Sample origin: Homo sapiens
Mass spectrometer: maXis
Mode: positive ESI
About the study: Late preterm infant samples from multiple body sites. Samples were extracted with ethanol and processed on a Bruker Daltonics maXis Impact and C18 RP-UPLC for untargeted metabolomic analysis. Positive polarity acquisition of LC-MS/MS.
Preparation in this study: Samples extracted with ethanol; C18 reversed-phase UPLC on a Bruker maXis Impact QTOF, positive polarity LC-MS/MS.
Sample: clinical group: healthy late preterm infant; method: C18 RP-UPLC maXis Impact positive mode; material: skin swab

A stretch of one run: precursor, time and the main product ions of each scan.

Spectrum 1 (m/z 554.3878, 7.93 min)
551.382 : 5.54
551.645 : 2.31
551.876 : 3.31
552.383 : 3.31
554.386 : 100.00

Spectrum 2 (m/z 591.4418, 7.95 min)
411.373 : 100.00
412.376 : 33.81
429.384 : 4.04
589.444 : 71.83
591.450 : 5.14

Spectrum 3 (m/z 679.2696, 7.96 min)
337.115 : 49.27
338.117 : 8.44
365.147 : 100.00
366.148 : 19.37
677.499 : 44.63

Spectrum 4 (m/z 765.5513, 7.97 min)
337.113 : 3.45
449.314 : 35.69
450.319 : 10.77
451.279 : 10.13
452.282 : 2.76
762.506 : 1.66
763.520 : 2.39
765.553 : 100.00

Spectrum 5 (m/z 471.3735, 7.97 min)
189.121 : 6.67
383.347 : 4.82
411.341 : 11.72
437.351 : 6.17
453.357 : 5.78
469.339 : 8.07
471.377 : 100.00

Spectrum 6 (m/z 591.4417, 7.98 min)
411.374 : 100.00
412.377 : 30.49
589.444 : 27.93

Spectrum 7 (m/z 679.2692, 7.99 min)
337.114 : 25.78
365.146 : 48.93
366.150 : 9.49
677.498 : 100.00

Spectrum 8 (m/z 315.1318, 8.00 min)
105.035 : 31.54
149.064 : 100.00
150.067 : 14.51

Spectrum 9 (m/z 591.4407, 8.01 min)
411.374 : 100.00
412.376 : 32.81
413.378 : 4.93
429.386 : 5.82
589.444 : 64.65
591.445 : 5.01

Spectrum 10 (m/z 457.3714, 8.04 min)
135.121 : 9.08
175.151 : 5.78
189.170 : 4.61
193.164 : 5.15
403.346 : 8.87
421.358 : 42.64
422.361 : 21.25
437.353 : 16.28
438.358 : 5.74
439.370 : 17.02
440.370 : 8.81
455.363 : 100.00

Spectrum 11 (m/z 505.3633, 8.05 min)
101.062 : 3.45
433.210 : 3.13
502.393 : 26.27
503.309 : 3.16
503.354 : 7.79
503.399 : 11.02
505.363 : 100.00

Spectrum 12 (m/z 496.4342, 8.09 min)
89.062 : 16.96
133.090 : 48.02
177.117 : 25.77
283.186 : 18.72
365.206 : 66.99
366.208 : 20.27
383.146 : 17.63
385.158 : 48.92
439.205 : 42.53
441.181 : 17.63
441.220 : 100.00
442.189 : 16.75
479.409 : 18.95
493.340 : 70.94
494.329 : 24.89
494.582 : 23.80

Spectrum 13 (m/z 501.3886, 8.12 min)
315.187 : 0.96
498.294 : 0.79
501.390 : 100.00

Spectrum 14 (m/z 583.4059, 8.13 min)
117.092 : 1.51
267.162 : 1.63
337.101 : 2.19
580.372 : 1.47
580.892 : 1.38
581.302 : 1.70
581.408 : 1.96
583.407 : 100.00

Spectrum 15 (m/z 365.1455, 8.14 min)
105.036 : 5.40
243.107 : 5.67
365.144 : 100.00

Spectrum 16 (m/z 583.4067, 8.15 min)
133.090 : 1.84
483.377 : 2.14
580.380 : 2.49
581.397 : 2.25
583.405 : 100.00

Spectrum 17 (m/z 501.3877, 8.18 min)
501.388 : 100.00

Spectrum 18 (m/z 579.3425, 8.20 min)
152.998 : 6.37
162.983 : 5.17
180.994 : 43.02
199.006 : 9.06
216.996 : 7.97
219.011 : 10.75
235.006 : 32.59
237.058 : 9.03
244.991 : 21.45
263.001 : 100.00
264.004 : 8.80
291.070 : 4.31
319.064 : 16.59
337.073 : 4.21
375.131 : 8.07
393.142 : 5.70
449.206 : 9.82

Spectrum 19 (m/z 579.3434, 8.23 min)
152.999 : 7.77
162.982 : 6.81
180.994 : 50.98
199.006 : 10.15
216.996 : 7.93
219.011 : 8.38
235.007 : 36.11
237.059 : 8.42
244.991 : 20.40
263.002 : 100.00
264.005 : 10.10
293.121 : 4.42
319.065 : 16.39
375.130 : 5.44
393.142 : 5.23
449.206 : 8.77

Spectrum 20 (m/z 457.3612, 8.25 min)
127.042 : 3.89
133.106 : 4.27
149.064 : 6.21
199.028 : 14.51
437.352 : 3.84
457.362 : 100.00

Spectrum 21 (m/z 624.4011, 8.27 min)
478.001 : 4.07
540.019 : 10.32
558.031 : 4.59
622.043 : 100.00

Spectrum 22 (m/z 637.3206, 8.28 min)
147.120 : 7.57
337.031 : 28.81
393.096 : 36.40
394.098 : 5.98
469.128 : 5.30
525.192 : 30.71
526.194 : 8.13
581.256 : 100.00
582.260 : 32.03
583.264 : 4.70
637.321 : 36.77

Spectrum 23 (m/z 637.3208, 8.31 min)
147.121 : 7.43
337.032 : 27.22
338.034 : 5.06
393.095 : 34.96
394.098 : 7.84
469.127 : 6.34
525.191 : 30.59
526.194 : 9.03
581.257 : 100.00
582.259 : 31.01
583.261 : 4.83
637.319 : 37.67

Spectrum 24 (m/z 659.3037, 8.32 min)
136.069 : 4.68
601.318 : 4.01
657.482 : 12.33
659.305 : 100.00

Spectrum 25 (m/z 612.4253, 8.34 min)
145.105 : 1.62
167.068 : 1.41
269.141 : 1.77
283.270 : 2.06
315.104 : 1.97
561.251 : 2.00
609.349 : 1.70
609.416 : 4.60
609.924 : 2.27
612.427 : 100.00

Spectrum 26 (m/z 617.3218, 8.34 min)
259.043 : 8.61
269.144 : 26.29
275.035 : 8.39
315.104 : 25.71
331.103 : 11.47
331.964 : 11.02
351.967 : 9.16
389.180 : 14.87
393.981 : 24.39
413.979 : 8.39
415.977 : 9.52
455.999 : 16.09
476.005 : 28.56
477.998 : 37.18
487.181 : 8.48
540.019 : 93.75
558.028 : 29.10
561.253 : 16.37
613.935 : 19.31
614.428 : 7.98
615.445 : 14.28
617.319 : 100.00

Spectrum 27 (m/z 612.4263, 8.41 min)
117.093 : 1.53
175.132 : 2.08
259.041 : 1.69
269.146 : 1.71
275.033 : 1.57
283.266 : 1.53
315.101 : 2.56
337.107 : 1.86
389.181 : 1.42
447.316 : 1.95
505.355 : 1.86
609.358 : 2.78
609.404 : 2.06
610.409 : 2.43
612.425 : 100.00

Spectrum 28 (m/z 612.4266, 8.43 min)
233.182 : 1.45
315.102 : 1.70
451.276 : 1.81
590.307 : 1.43
609.407 : 2.63
609.461 : 1.52
609.914 : 1.46
612.427 : 100.00

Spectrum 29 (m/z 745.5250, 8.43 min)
133.089 : 1.45
337.111 : 2.87
365.145 : 2.42
433.336 : 2.03
743.487 : 1.69
745.525 : 100.00

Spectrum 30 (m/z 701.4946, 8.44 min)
310.289 : 1.62
337.113 : 0.86
365.142 : 1.61
701.496 : 100.00
